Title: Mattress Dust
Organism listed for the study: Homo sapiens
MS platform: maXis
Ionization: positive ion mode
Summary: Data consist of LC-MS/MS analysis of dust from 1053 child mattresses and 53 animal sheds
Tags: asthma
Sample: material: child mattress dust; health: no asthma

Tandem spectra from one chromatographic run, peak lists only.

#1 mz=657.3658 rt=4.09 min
-----
(657.367;999)
-----

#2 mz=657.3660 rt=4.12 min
-----
(657.365;999)
-----

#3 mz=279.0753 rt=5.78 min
-----
(121.101;83)
(165.069;999)
(166.073;129)
(173.132;44)
(199.031;139)
(200.025;47)
(201.029;78)
(202.027;43)
(226.077;59)
(227.081;44)
(239.091;79)
(240.093;73)
(241.100;481)
(242.106;319)
(243.109;55)
(277.078;74)
-----

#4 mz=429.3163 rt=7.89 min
-----
(307.259;78)
(308.263;39)
(323.310;125)
(324.315;39)
(429.316;999)
-----

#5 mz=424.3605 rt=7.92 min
-----
(95.087;50)
(307.262;210)
(322.308;999)
(323.313;195)
(342.271;44)
-----

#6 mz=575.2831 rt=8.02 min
-----
(455.336;125)
(575.283;999)
-----

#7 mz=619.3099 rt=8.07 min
-----
(499.363;94)
(500.365;51)
(539.350;27)
(619.309;999)
-----

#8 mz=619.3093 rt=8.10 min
-----
(499.358;58)
(500.356;23)
(539.354;25)
(540.351;15)
(617.372;16)
(619.309;999)
-----

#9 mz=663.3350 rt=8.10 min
-----
(543.389;44)
(544.382;14)
(561.391;12)
(562.395;12)
(563.404;21)
(663.337;999)
-----

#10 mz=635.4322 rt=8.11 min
-----
(133.085;68)
(177.111;67)
(539.412;42)
(554.308;46)
(555.299;41)
(635.434;999)
-----

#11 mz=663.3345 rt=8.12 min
-----
(177.109;12)
(543.381;44)
(544.387;25)
(561.384;16)
(563.401;16)
(583.391;17)
(663.334;999)
-----

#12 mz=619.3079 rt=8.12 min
-----
(133.085;54)
(499.364;63)
(619.309;999)
-----

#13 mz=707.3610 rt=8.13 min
-----
(587.414;35)
(605.421;21)
(606.430;22)
(707.360;999)
-----

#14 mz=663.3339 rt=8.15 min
-----
(228.198;36)
(543.386;60)
(663.334;999)
-----

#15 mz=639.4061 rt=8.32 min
-----
(639.405;999)
-----

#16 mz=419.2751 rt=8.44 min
-----
(293.135;65)
(297.276;194)
(298.280;157)
(299.282;38)
(416.363;30)
(417.372;47)
(419.275;999)
-----

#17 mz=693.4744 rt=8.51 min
-----
(693.475;999)
-----

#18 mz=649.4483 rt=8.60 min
-----
(133.086;56)
(647.325;63)
(649.446;999)
-----

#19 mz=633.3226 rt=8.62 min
-----
(513.370;54)
(585.390;50)
(631.380;40)
(633.323;999)
-----

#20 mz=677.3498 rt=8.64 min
-----
(557.405;48)
(575.412;33)
(677.352;999)
-----

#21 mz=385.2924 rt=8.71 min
-----
(283.265;6)
(297.277;104)
(298.282;24)
(324.323;7)
(385.292;999)
-----

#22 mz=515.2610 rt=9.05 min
-----
(142.938;94)
(283.264;34)
(347.246;29)
(395.311;80)
(411.311;32)
(435.307;50)
(515.260;999)
-----

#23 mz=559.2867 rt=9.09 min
-----
(142.940;61)
(283.266;109)
(297.271;63)
(439.339;148)
(479.325;58)
(557.363;65)
(559.287;999)
-----

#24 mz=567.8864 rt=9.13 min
-----
(133.084;999)
(144.076;676)
(177.111;531)
(289.158;514)
(311.289;524)
(333.189;429)
-----

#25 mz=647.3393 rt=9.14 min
-----
(527.384;85)
(528.397;19)
(647.339;999)
-----

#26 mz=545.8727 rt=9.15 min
-----
(133.086;791)
(144.074;857)
(166.088;652)
(177.111;999)
(221.138;381)
(289.164;396)
(333.184;475)
(377.208;419)
(421.244;342)
-----

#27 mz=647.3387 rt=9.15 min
-----
(527.391;62)
(528.397;21)
(647.339;999)
-----

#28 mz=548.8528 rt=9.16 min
-----
(117.089;99)
(133.087;152)
(289.164;113)
(333.186;121)
(545.396;160)
(546.398;184)
(548.851;999)
-----

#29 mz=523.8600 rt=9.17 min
-----
(133.086;995)
(144.079;581)
(166.087;288)
(177.112;999)
(178.114;294)
(188.104;225)
(199.127;497)
(221.138;439)
(283.258;481)
(289.162;235)
(333.189;413)
(375.199;300)
(377.212;493)
(378.215;235)
(421.234;235)
-----

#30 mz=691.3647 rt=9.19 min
-----
(571.418;28)
(572.425;12)
(691.364;999)
-----

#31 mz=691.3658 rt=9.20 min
-----
(571.414;28)
(572.414;13)
(591.434;16)
(691.367;999)
-----

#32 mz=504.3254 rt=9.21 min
-----
(133.086;90)
(144.079;61)
(177.111;81)
(333.188;47)
(377.212;92)
(501.315;64)
(501.378;137)
(502.381;68)
(504.326;999)
-----

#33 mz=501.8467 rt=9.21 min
-----
(133.087;999)
(144.076;611)
(166.089;614)
(177.111;792)
(221.139;827)
(289.158;712)
(333.186;287)
(377.215;561)
(378.223;407)
(419.227;348)
(463.248;343)
-----

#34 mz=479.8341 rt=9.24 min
-----
(133.087;517)
(144.078;739)
(166.088;394)
(175.099;447)
(177.111;789)
(221.139;389)
(289.160;745)
(333.188;999)
(377.216;678)
(413.281;321)
(419.217;397)
(435.219;430)
-----

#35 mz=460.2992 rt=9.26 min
-----
(133.082;40)
(144.078;57)
(333.189;60)
(377.214;61)
(391.183;40)
(421.224;48)
(460.297;999)
-----

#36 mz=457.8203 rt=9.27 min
-----
(133.085;440)
(144.081;999)
(177.109;755)
(333.180;492)
(377.219;492)
-----

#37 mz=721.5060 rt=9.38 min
-----
(133.087;21)
(721.505;999)
-----

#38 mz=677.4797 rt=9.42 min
-----
(283.262;11)
(677.480;999)
-----

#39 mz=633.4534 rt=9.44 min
-----
(633.452;999)
-----

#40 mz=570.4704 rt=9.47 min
-----
(215.126;902)
(216.129;105)
(311.292;999)
(312.295;299)
(368.352;50)
(570.469;344)
-----

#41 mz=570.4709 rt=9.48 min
-----
(215.126;802)
(216.130;123)
(311.293;999)
(312.295;234)
(570.471;236)
-----

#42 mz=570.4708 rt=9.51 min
-----
(215.127;999)
(216.129;98)
(311.292;941)
(312.295;225)
(570.472;303)
-----

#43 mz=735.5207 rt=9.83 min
-----
(735.522;999)
-----

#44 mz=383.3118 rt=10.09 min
-----
(338.377;56)
(350.381;40)
(368.388;135)
(383.311;999)
-----

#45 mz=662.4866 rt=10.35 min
-----
(661.484;999)
(662.487;469)
-----

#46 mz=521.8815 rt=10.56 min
-----
(117.090;405)
(139.080;544)
(173.153;999)
(213.104;505)
(331.200;498)
(369.263;517)
(427.289;524)
(429.280;621)
(445.325;486)
-----

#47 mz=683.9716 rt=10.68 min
-----
(133.086;999)
(144.076;351)
(166.090;220)
(177.112;359)
(178.117;165)
(188.100;255)
(210.114;205)
(221.141;230)
(377.211;203)
-----

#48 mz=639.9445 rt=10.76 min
-----
(97.103;176)
(117.087;160)
(133.085;999)
(134.090;155)
(144.077;531)
(155.098;212)
(166.090;252)
(177.111;630)
(221.135;407)
(281.247;131)
(283.264;160)
(289.161;305)
(333.190;307)
(377.212;209)
(378.217;134)
(421.240;236)
(441.317;172)
(457.312;172)
(463.243;166)
(499.360;146)
(613.331;156)
-----

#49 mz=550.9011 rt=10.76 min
-----
(173.153;893)
(311.212;999)
-----

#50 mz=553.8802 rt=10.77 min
-----
(429.273;94)
(553.880;999)
-----

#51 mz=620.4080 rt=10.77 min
-----
(144.078;61)
(166.089;86)
(177.111;52)
(377.211;60)
(620.409;999)
-----

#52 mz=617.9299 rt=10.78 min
-----
(133.086;632)
(144.076;592)
(155.098;335)
(166.091;341)
(177.112;999)
(210.111;433)
(485.340;318)
(614.338;358)
(615.435;393)
-----

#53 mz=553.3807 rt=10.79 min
-----
(553.380;999)
-----

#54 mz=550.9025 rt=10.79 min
-----
(173.152;999)
(331.204;480)
(503.353;576)
(505.343;444)
-----

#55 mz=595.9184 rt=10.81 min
-----
(102.069;529)
(133.085;910)
(166.088;699)
(177.109;999)
(188.102;649)
(513.376;571)
-----

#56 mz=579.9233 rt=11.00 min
-----
(115.113;380)
(117.089;287)
(173.151;999)
(311.219;337)
(387.261;394)
(485.340;370)
-----

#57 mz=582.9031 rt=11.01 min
-----
(173.153;36)
(371.248;41)
(582.903;999)
-----

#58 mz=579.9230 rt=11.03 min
-----
(115.114;383)
(173.153;999)
(371.233;329)
-----

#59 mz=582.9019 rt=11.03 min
-----
(173.152;72)
(486.353;30)
(582.903;999)
-----

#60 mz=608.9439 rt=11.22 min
-----
(173.152;999)
(371.239;475)
-----

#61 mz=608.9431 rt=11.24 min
-----
(115.110;302)
(117.093;445)
(173.152;999)
(311.217;515)
(388.269;351)
-----

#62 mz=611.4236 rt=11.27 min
-----
(173.153;18)
(185.132;12)
(231.194;18)
(371.244;19)
(387.264;19)
(389.256;12)
(611.424;999)
-----

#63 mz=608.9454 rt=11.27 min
-----
(115.111;548)
(117.090;366)
(173.152;999)
(185.133;228)
(214.151;220)
(231.197;422)
(311.216;217)
(371.237;239)
(429.280;264)
(485.345;232)
-----
